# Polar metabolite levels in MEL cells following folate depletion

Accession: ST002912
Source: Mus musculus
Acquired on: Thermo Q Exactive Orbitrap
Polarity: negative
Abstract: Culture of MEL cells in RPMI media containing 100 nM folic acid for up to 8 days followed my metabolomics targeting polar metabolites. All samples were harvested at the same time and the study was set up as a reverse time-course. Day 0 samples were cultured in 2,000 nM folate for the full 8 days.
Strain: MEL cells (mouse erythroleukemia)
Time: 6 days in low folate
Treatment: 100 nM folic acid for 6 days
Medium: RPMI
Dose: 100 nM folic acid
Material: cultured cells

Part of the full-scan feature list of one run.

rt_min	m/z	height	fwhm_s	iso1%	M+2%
19.48	693.768	1.6e5	10	-	-
19.48	332.902	1.5e5	46	-	-
19.48	567.804	1.2e5	17	-	-
19.48	852.720	1.0e5	16	-	-
19.48	905.698	9.7e4	9	-	-
19.48	342.884	8.9e4	12	-	-
19.51	375.870	4.2e5	12	-	-
19.51	628.775	3.1e5	10	-	-
19.51	640.783	1.8e5	12	-	-
19.51	100.990	1.5e5	10	-	-
19.51	746.748	1.4e5	10	-	-
19.51	587.800	1.4e5	10	-	-
19.51	832.717	1.1e5	11	-	-
19.51	885.701	9.5e4	6	-	-
19.51	799.733	8.0e4	9	-	-
19.51	674.774	4.8e4	6	-	-
19.53	522.808	4.7e5	13	-	-
19.53	562.801	2.5e5	13	-	-
19.53	840.707	2.2e5	10	26	-
19.53	116.929	2.0e5	9	-	-
19.53	734.739	1.6e5	10	-	-
19.53	100.989	1.6e5	7	-	-
19.53	82.975	1.5e5	9	-	-
19.53	946.672	1.3e5	9	-	-
19.53	500.826	9.9e4	9	-	-
19.53	101.981	9.8e4	19	-	-
19.53	648.770	9.6e4	6	-	-
19.53	461.839	8.2e4	10	-	-
19.53	754.738	8.2e4	6	-	-
19.53	356.376	7.3e4	9	-	-
19.53	178.976	6.7e4	19	-	-
19.53	668.766	6.1e4	9	-	-
19.53	119.035	2.6e4	15	-	-
19.56	111.009	3.4e5	65	-	-
19.56	284.899	1.7e5	10	-	-
19.56	288.896	1.6e5	13	-	-
19.56	701.754	1.1e5	4	-	-
19.56	856.680	1.1e5	7	-	-
19.56	595.787	1.0e5	6	-	-
19.56	681.758	9.9e4	6	-	-
19.56	160.965	7.9e4	12	-	-
19.56	575.791	7.3e4	9	-	-
19.56	326.910	5.7e4	10	-	-
19.56	194.953	4.9e4	16	-	-
19.56	112.988	4.7e4	23	-	-
19.56	174.017	4.0e4	28	-	-
19.58	156.944	2.7e5	25	-	-
19.58	538.781	2.2e5	7	-	-
19.58	363.861	2.0e5	7	-	-
19.58	383.857	1.6e5	7	-	-
19.58	644.749	1.5e5	7	-	-
19.58	578.775	1.0e5	9	-	-
19.58	636.761	9.0e4	7	-	-
19.58	750.715	8.7e4	7	-	-
19.58	872.655	8.2e4	6	-	-
19.58	689.745	7.2e4	6	-	-
19.58	516.800	6.1e4	6	-	-
19.58	293.899	5.7e4	10	-	-
19.58	388.869	5.2e4	7	-	-
19.58	684.742	2.8e4	7	-	-
19.60	472.810	2.5e5	10	-	-
19.60	424.830	2.0e5	6	-	-
19.60	766.690	6.4e4	6	-	-
19.60	322.897	5.5e4	9	-	-
19.60	348.877	4.3e4	10	-	-
19.60	118.009	2.6e4	15	-	-
19.63	178.935	3.7e5	15	-	-
19.63	554.757	1.5e5	9	-	-
19.63	368.843	1.3e5	9	-	-
19.63	222.924	1.1e5	12	-	-
19.63	594.750	9.0e4	6	-	-
19.63	660.722	8.6e4	7	-	-
19.63	371.848	8.1e4	6	-	-
19.63	286.917	7.4e4	13	-	-
19.63	676.698	7.1e4	6	-	-
19.63	379.835	5.9e4	6	-	-
19.63	532.774	5.3e4	7	-	-
19.63	156.909	5.0e4	20	-	-
19.63	474.808	4.7e4	6	-	-
19.63	138.936	3.5e4	7	-	-
19.63	344.853	3.2e4	7	-	-
19.63	180.933	2.8e4	10	-	-
19.63	344.863	2.5e4	7	-	-
19.65	488.784	2.2e5	7	-	-
19.65	216.932	1.8e5	15	-	-
19.65	570.730	1.3e5	7	-	-
19.65	180.953	1.1e5	18	-	-
19.65	440.804	1.1e5	7	41	-
19.65	282.904	9.9e4	12	-	-
19.65	187.935	9.6e4	12	-	-
19.65	238.890	8.1e4	12	-	-
19.65	202.941	6.8e4	19	-	-
19.65	610.725	6.1e4	7	-	-
19.65	364.850	5.8e4	12	-	-
19.65	138.947	5.7e4	15	-	-
19.65	269.249	3.5e4	22	-	-
19.65	572.729	3.4e4	6	-	-
19.65	154.948	2.5e4	13	-	-
19.68	304.870	2.6e5	13	-	-
19.68	504.758	1.4e5	9	-	-
